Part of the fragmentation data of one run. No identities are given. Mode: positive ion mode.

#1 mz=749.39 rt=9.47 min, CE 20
749.39 100
489.24 6
461.25 5
418.20 4
184.08 3
575.30 3
632.31 2
518.27 2

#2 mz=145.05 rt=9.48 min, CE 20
118.07 100
91.06 87
84.08 34
117.06 29
119.05 26
115.06 18
143.08 17
121.97 14
65.04 12
74.03 12
97.08 11
117.07 8
85.07 8
85.03 8
68.05 8
67.06 7
97.03 7

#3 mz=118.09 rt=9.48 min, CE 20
72.08 100
73.09 5

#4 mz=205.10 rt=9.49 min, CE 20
146.07 100
188.08 96
118.07 78
144.09 32
132.09 22
143.08 20
159.10 17
85.03 14
189.08 12
170.07 12
142.07 10
147.07 10
130.07 9
115.06 8
119.07 6
117.06 6
117.07 6
91.06 5
74.03 5
145.09 4

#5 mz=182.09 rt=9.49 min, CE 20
136.08 100
91.06 70
123.05 51
119.05 39
165.06 25
95.05 24
147.05 14
137.08 8
107.05 5
92.06 5
124.05 4
120.06 4
118.07 4

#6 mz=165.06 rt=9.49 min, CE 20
123.05 100
95.05 74
119.05 39
91.06 27
120.09 20
105.05 20
77.04 14
103.06 11
124.05 10
147.05 9
163.12 8
96.06 6
120.06 5
85.03 4
65.04 3
121.07 3
109.07 3
92.06 3
104.05 3

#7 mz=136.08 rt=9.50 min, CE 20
91.06 100
136.08 25
119.05 23
107.05 18
65.04 14
92.06 10
74.03 4

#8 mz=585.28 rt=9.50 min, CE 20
585.28 100
568.25 18
299.15 12
285.13 11
569.26 7
300.15 3
287.14 3
286.13 3
583.26 2
282.12 2
301.16 2
570.26 1
550.24 1
288.15 1
567.27 1

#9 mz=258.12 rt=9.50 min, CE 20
104.11 100
125.00 32
258.12 25
86.10 20
85.03 19
184.08 12
105.12 6
112.06 4
98.99 3

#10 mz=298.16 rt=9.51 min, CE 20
118.09 100
72.08 59
119.09 5
182.09 5
136.08 4

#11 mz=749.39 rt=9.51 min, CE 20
749.39 100
489.24 5
418.20 4
461.25 3
632.32 2
575.28 2
518.27 2

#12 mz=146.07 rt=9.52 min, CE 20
118.07 100
91.06 89
121.97 51
144.09 36
146.12 28
87.05 28
117.06 21
64.93 20
123.97 20
119.05 19
146.07 18
85.03 16
131.97 16
84.08 14
119.07 9
85.07 8
65.04 8
117.08 8
143.08 7
133.97 6
144.11 6
102.10 5
92.06 5
97.03 5
115.06 4
67.06 4
74.03 3

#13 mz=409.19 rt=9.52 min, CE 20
188.08 100
205.10 91
189.08 12
206.11 10
146.07 6
84.09 4
407.24 4

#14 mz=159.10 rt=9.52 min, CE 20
103.04 100
85.03 51
102.10 49
101.06 5

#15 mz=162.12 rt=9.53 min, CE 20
162.12 100
103.04 45
102.10 18
85.03 18
104.05 2
160.14 2
123.05 1

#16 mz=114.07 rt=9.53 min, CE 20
114.07 100
86.08 14
72.05 3
72.08 2
70.07 2
87.08 1

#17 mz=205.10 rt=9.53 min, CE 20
85.03 100
146.07 51
188.08 49
118.07 40
144.09 16
132.09 11
145.06 8
159.10 8
143.08 8
189.08 6
147.07 5
142.07 5
170.07 4
130.07 4
86.04 4
115.06 4

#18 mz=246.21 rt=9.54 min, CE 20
246.21 100
88.08 22
228.20 15
70.07 13
106.09 12
81.07 10
102.10 6
67.06 5
85.03 4
124.09 4
229.20 3
202.18 1
184.18 1
69.07 1
95.09 1
226.19 1
89.08 1
246.18 1
86.10 1
97.11 1
114.07 1
71.07 1
85.07 1
82.08 1
79.06 1

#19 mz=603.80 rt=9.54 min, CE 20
603.80 100
120.09 16
574.30 14
445.26 10
302.11 8
403.17 7
182.09 6
421.18 5
431.16 5
510.77 5
449.18 5
284.09 5
544.25 4
575.30 4
511.27 4
86.10 4
534.26 3
562.26 3
594.80 3
102.06 3
516.26 2
263.11 2
235.11 2
446.27 2
432.17 2
175.12 2
388.24 2
169.07 2
545.25 2
595.30 2
88.04 2
165.06 2
320.13 1
404.17 1
450.18 1
535.27 1

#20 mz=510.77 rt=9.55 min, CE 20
510.77 100
235.11 58
86.10 47
263.11 41
445.26 32
376.19 27
379.72 14
120.09 12
447.23 11
236.12 11
264.11 5
446.26 5
157.14 5
175.12 5
185.14 4
377.20 4
388.24 4

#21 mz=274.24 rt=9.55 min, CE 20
274.24 100
162.12 83
88.08 25
256.23 16
106.09 15
274.28 14
70.07 11
102.10 9
163.12 5
95.09 5
85.03 5
103.04 5
67.06 4
69.07 3
257.24 3
81.07 3
272.23 3

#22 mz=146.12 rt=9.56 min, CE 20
87.05 100
146.12 67
85.03 23
91.06 15
118.07 14
84.09 9
121.97 9
69.04 9
144.18 7
144.09 7
119.05 6
81.04 6
97.03 6
123.97 5
144.11 5
117.06 5
64.93 5
146.07 4
88.05 4

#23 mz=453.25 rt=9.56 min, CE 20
453.25 100
120.09 75
86.10 31
233.17 27
261.17 20
445.26 18
121.09 6
234.17 5
342.38 4
72.08 4
332.21 4
175.13 4
262.17 3

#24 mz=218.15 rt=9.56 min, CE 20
85.03 100
143.12 27
218.18 26
218.15 17
106.09 13
88.08 9
162.12 9
159.07 9
84.08 8
194.00 6
95.09 5
86.04 5
196.00 5

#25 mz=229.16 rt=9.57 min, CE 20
114.07 100
70.07 6
229.16 6
115.07 5
88.08 3

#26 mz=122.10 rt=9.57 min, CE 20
122.10 100
79.06 10
107.08 7
106.07 6
81.07 4
95.05 3
105.05 2
120.09 2
80.06 1
83.06 1
77.04 1

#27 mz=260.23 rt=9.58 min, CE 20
260.23 100
104.11 58
88.08 34
125.00 19
106.09 17
242.22 17
70.07 12
258.12 11
86.10 10
246.21 9
102.10 9
69.07 8
95.09 8
67.06 6
81.07 6
184.08 6
85.03 6
132.08 5
105.12 5
260.19 4
98.99 3

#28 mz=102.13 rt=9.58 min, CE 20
102.13 100

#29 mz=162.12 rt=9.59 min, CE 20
162.12 100
103.04 46
85.03 25
102.10 22
160.14 5
101.06 3
104.05 2

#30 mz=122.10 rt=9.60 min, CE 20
122.10 100
83.06 14
79.06 12
106.07 8
107.08 5
107.07 4
81.07 4
120.08 3

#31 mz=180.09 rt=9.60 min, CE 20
91.06 100
136.08 75
119.05 59
85.03 51
123.05 36
178.13 23
95.05 18
165.06 17
69.04 16
97.03 14
92.06 14
147.05 9
162.08 8
120.06 8
127.04 8
145.06 8
87.05 7
144.07 7
81.04 6
73.03 6
99.05 6
137.09 6

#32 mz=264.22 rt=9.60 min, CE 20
132.08 100
246.21 92
264.22 73
145.07 46
74.06 40
72.08 33
228.20 30
88.08 25
190.09 22
116.11 21
106.09 19
98.10 16
81.07 15
247.22 15
90.06 14
178.09 14
70.07 13
164.08 12
225.13 12
133.07 11
102.10 11
208.10 7
162.10 7
229.21 5
121.07 5
107.05 5
133.08 5
180.11 5
67.06 4
262.21 4
173.07 4
85.03 3

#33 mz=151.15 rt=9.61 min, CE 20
76.08 100

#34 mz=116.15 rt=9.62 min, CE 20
72.08 100
116.11 21
70.07 18

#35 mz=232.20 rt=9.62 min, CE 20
232.20 100
132.08 42

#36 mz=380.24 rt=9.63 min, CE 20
203.06 100
267.18 83
268.18 14

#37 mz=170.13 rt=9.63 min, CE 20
111.10 100
68.05 46
70.07 45

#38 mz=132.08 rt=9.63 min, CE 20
90.06 100
132.08 51
86.06 26
68.05 14
87.06 6
114.07 5
91.06 4

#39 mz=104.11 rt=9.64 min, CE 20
104.11 100
102.13 2

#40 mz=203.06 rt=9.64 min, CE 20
85.03 100
146.07 23
188.08 21
145.05 13
118.07 12
144.09 9
143.08 8
88.12 7
132.09 7
189.08 5
86.04 5
117.07 5
101.01 5

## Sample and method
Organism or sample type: Homo sapiens
MS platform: Bruker Impact II QqTOF
Sample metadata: method: HILIC; SeQuant ZIC-pHILIC Column; Bruker Impact II QqTOF; clinical group: compensated NAFLD-related cirrhosis; material: serum; chromatography: HILIC; SeQuant ZIC-pHILIC Column
Project: Cirrhosis-related metabolomics study
